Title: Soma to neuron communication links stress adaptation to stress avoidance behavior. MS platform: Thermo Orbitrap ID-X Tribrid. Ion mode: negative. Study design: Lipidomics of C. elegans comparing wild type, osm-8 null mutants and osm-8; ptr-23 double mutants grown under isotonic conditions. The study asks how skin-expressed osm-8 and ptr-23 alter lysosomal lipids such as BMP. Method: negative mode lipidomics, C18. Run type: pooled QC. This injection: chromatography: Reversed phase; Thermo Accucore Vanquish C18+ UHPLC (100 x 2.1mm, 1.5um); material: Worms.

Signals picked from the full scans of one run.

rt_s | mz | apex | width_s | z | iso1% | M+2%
513 | 469.390 | 6.1e4 | 11 | - | - | -
513 | 499.327 | 4.8e4 | 140 | - | - | -
514 | 883.531 | 1.2e5 | 8 | - | - | -
514 | 786.507 | 9.8e4 | 6 | - | - | -
514 | 770.497 | 7.1e4 | 8 | - | - | -
514 | 309.280 | 4.9e4 | 15 | - | - | -
516 | 648.445 | 9.5e4 | 6 | - | - | -
516 | 758.499 | 5.1e4 | 12 | - | - | -
517 | 672.460 | 1.6e5 | 9 | - | - | -
517 | 882.546 | 7.3e4 | 9 | - | - | -
519 | 796.513 | 1.3e5 | 14 | 1 | 48 | -
519 | 839.440 | 1.1e5 | 12 | 1 | 69 | -
519 | 716.487 | 7.8e4 | 14 | - | - | -
519 | 390.185 | 6.3e4 | 227 | - | - | -
519 | 549.255 | 4.5e4 | 9 | - | - | -
520 | 757.502 | 9.6e4 | 6 | - | - | -
522 | 302.169 | 5.3e4 | 55 | - | - | -
523 | 840.566 | 3.6e5 | 37 | 1 | 22 | -
523 | 921.566 | 7.8e4 | 14 | - | - | -
523 | 409.296 | 4.7e4 | 17 | - | - | -
525 | 337.236 | 4.5e4 | 46 | - | - | -
527 | 946.578 | 1.2e5 | 9 | - | - | -
527 | 709.481 | 8.5e4 | 15 | - | - | -
527 | 280.236 | 5.1e4 | 181 | - | - | -
527 | 411.239 | 4.9e4 | 17 | - | - | -
527 | 395.192 | 4.4e4 | 14 | - | - | -
528 | 577.233 | 3.3e5 | 11 | 1 | 38 | -
528 | 637.254 | 2.6e5 | 11 | 1 | 39 | 20
528 | 859.533 | 1.0e5 | 6 | - | - | -
528 | 719.486 | 8.5e4 | 14 | - | - | -
528 | 645.295 | 6.8e4 | 14 | - | - | -
528 | 339.254 | 6.8e4 | 282 | - | - | -
528 | 759.497 | 5.5e4 | 17 | - | - | -
528 | 563.307 | 5.0e4 | 52 | - | - | -
528 | 437.239 | 4.7e4 | 72 | - | - | -
528 | 389.254 | 4.4e4 | 43 | - | - | -
530 | 836.544 | 1.8e5 | 11 | 1 | 41 | -
530 | 814.538 | 1.7e5 | 11 | 1 | 61 | -
530 | 298.247 | 1.1e5 | 432 | - | - | -
530 | 367.358 | 9.2e4 | 44 | - | - | -
530 | 501.307 | 8.4e4 | 324 | - | - | -
530 | 529.265 | 7.7e4 | 146 | - | - | -
530 | 455.338 | 6.8e4 | 27 | - | - | -
530 | 397.259 | 6.2e4 | 186 | - | - | -
530 | 634.445 | 5.5e4 | 6 | - | - | -
530 | 439.306 | 4.9e4 | 62 | - | - | -
530 | 545.333 | 4.8e4 | 26 | - | - | -
531 | 457.280 | 9.8e4 | 85 | - | - | -
531 | 367.285 | 8.6e4 | 321 | - | - | -
531 | 401.254 | 8.2e4 | 85 | - | - | -
531 | 445.281 | 6.8e4 | 23 | - | - | -
531 | 853.535 | 5.9e4 | 15 | - | - | -
531 | 446.247 | 4.6e4 | 27 | - | - | -
531 | 270.216 | 4.6e4 | 32 | - | - | -
533 | 479.374 | 9.0e4 | 26 | - | - | -
533 | 745.502 | 8.8e4 | 8 | - | - | -
533 | 485.348 | 4.8e4 | 21 | - | - | -
534 | 932.562 | 2.5e5 | 18 | 1 | 56 | 23
534 | 469.390 | 1.8e5 | 11 | - | - | -
534 | 473.385 | 1.5e5 | 9 | - | - | -
534 | 776.523 | 1.0e5 | 11 | - | - | -
534 | 822.528 | 9.7e4 | 12 | 1 | 51 | -
534 | 557.297 | 5.3e4 | 49 | - | - | -
534 | 284.122 | 4.9e4 | 53 | - | - | -
534 | 543.354 | 4.5e4 | 12 | - | - | -
534 | 577.323 | 4.5e4 | 52 | - | - | -
534 | 331.213 | 4.4e4 | 35 | - | - | -
536 | 747.566 | 4.0e5 | 9 | 1 | 39 | -
536 | 760.549 | 2.2e5 | 9 | 1 | 38 | -
536 | 420.232 | 5.2e4 | 221 | - | - | -
537 | 722.476 | 2.5e5 | 9 | 1 | 49 | -
539 | 750.528 | 2.2e5 | 8 | 1 | 40 | -
539 | 870.547 | 8.4e4 | 8 | - | - | -
539 | 726.508 | 4.4e4 | 8 | - | - | -
540 | 274.101 | 4.5e4 | 27 | - | - | -
542 | 808.513 | 3.2e5 | 8 | 1 | 53 | -
542 | 784.512 | 1.1e5 | 12 | - | - | -
542 | 779.486 | 6.5e4 | 9 | - | - | -
543 | 746.497 | 2.3e5 | 9 | 1 | 37 | -
543 | 709.481 | 1.2e5 | 9 | - | - | -
543 | 395.192 | 4.8e4 | 15 | - | - | -
543 | 589.287 | 4.5e4 | 12 | - | - | -
545 | 660.461 | 3.5e5 | 9 | 1 | 44 | -
545 | 868.510 | 5.3e4 | 8 | - | - | -
545 | 257.240 | 4.8e4 | 30 | - | - | -
546 | 807.518 | 2.2e5 | 8 | - | - | -
546 | 721.481 | 1.9e5 | 9 | - | - | -
546 | 908.562 | 1.7e5 | 11 | 1 | 37 | -
546 | 764.522 | 6.7e4 | 34 | - | - | -
546 | 920.563 | 4.4e4 | 12 | - | - | -
548 | 563.271 | 4.6e4 | 53 | - | - | -
549 | 408.348 | 1.2e5 | 8 | - | - | -
549 | 314.010 | 6.3e4 | 82 | - | - | -
551 | 790.536 | 1.5e5 | 8 | 1 | 56 | -
551 | 896.562 | 1.3e5 | 9 | 1 | 58 | -
551 | 525.379 | 4.4e4 | 17 | - | - | -
554 | 705.473 | 1.2e5 | 8 | 1 | 46 | -
554 | 369.192 | 9.3e4 | 260 | - | - | -
554 | 257.176 | 8.0e4 | 247 | - | - | -
554 | 773.517 | 5.8e4 | 8 | - | - | -
